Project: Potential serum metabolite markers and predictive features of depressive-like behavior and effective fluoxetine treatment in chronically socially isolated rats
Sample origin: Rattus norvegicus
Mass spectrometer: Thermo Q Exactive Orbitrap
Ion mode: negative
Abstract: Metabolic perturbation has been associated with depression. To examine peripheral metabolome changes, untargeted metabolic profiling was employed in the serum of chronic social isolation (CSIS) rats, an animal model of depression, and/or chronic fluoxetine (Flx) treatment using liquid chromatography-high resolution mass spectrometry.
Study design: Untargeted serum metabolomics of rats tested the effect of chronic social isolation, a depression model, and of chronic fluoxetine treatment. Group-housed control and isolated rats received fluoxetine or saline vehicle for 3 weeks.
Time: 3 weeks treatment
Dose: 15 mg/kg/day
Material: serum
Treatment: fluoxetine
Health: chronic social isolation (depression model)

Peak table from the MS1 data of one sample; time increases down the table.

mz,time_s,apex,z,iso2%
89.035,1728,1.8e4,-,-
218.877,1732,9.1e3,-,-
89.034,1735,1.9e4,-,-
87.009,1738,5.1e5,-,-
119.948,1738,1.7e5,-,-
92.035,1742,3.6e5,-,-
86.000,1742,2.7e5,-,-
118.905,1742,1.5e5,-,-
83.026,1742,9.7e4,-,-
66.010,1742,9.5e4,-,-
120.903,1742,4.8e4,-,-
138.032,1742,3.4e4,-,-
243.899,1742,2.9e4,-,-
198.809,1742,2.2e4,-,-
116.908,1745,1.7e5,-,-
89.047,1745,2.8e4,-,-
89.002,1745,1.6e4,-,-
159.846,1745,9.2e3,-,-
83.026,1748,7.0e4,-,-
89.016,1752,1.8e4,-,-
89.034,1752,1.6e4,-,-
89.004,1755,1.3e4,-,-
160.843,1766,4.3e5,-,-
92.035,1766,3.1e5,-,-
75.009,1766,1.5e5,-,-
116.930,1769,1.3e5,-,-
145.052,1769,3.5e4,-,-
216.881,1769,9.7e3,-,-
103.041,1772,1.1e5,-,-
94.926,1772,9.0e4,-,-
120.902,1776,4.5e4,-,-
89.048,1776,2.5e4,-,-
75.009,1783,1.3e5,-,-
89.023,1783,1.2e5,-,-
91.004,1786,4.6e5,-,-
66.010,1786,8.4e4,-,-
289.902,1786,1.0e4,-,-
118.905,1793,1.4e5,-,-
115.922,1793,6.8e4,-,-
89.032,1793,1.4e4,-,-
94.926,1803,1.1e5,-,-
89.022,1803,8.7e4,-,-
87.009,1807,3.8e5,-,-
86.000,1807,2.8e5,-,-
92.035,1807,2.7e5,-,-
116.930,1807,1.4e5,-,-
83.026,1807,1.1e5,-,-
103.041,1807,9.5e4,-,-
66.010,1807,8.4e4,-,-
89.034,1807,1.2e4,-,-
61.986,1807,8.1e3,-,-
118.906,1817,1.5e5,-,-
129.057,1817,8.8e4,-,-
94.926,1821,1.3e5,-,-
89.028,1824,6.7e4,-,-
152.885,1824,1.2e4,-,-
89.035,1824,1.1e4,-,-
91.004,1834,3.5e5,-,-
86.000,1834,2.4e5,-,-
116.908,1834,1.8e5,-,-
66.010,1834,7.6e4,-,-
75.009,1838,1.0e5,-,-
89.003,1838,1.6e4,-,-
89.016,1841,1.1e4,-,-
87.009,1845,3.1e5,-,-
94.926,1848,1.2e5,-,-
115.922,1848,9.2e4,-,-
66.010,1852,7.4e4,-,-
129.057,1852,7.3e4,-,-
137.026,1852,1.8e4,-,-
91.004,1855,3.2e5,-,-
90.028,1855,2.8e5,-,-
132.869,1859,1.1e5,-,-
144.925,1859,4.8e4,-,-
138.032,1859,3.0e4,1,-
90.028,1866,2.7e5,-,-
86.000,1873,2.8e5,-,-
134.896,1873,1.4e5,-,-
66.010,1873,8.8e4,-,-
138.032,1873,3.8e4,-,-
125.930,1877,2.9e4,-,-
89.048,1887,1.6e4,-,-
83.025,1895,9.5e4,-,-
75.009,1895,9.3e4,-,-
66.010,1895,8.9e4,-,-
91.004,1905,3.0e5,-,-
129.057,1905,6.1e4,-,-
132.869,1909,1.3e5,-,-
103.041,1923,6.3e4,-,-
144.925,1923,5.9e4,-,-
92.035,1934,1.8e5,-,-
103.041,1934,6.0e4,-,-
75.009,1937,9.2e4,-,-
91.029,1937,5.5e4,-,-
138.032,1937,3.3e4,1,-
89.048,1937,1.6e4,-,-
137.026,1955,1.6e4,-,-
75.009,1958,8.8e4,-,-
115.922,1965,1.1e5,-,-
144.925,1969,6.2e4,-,-
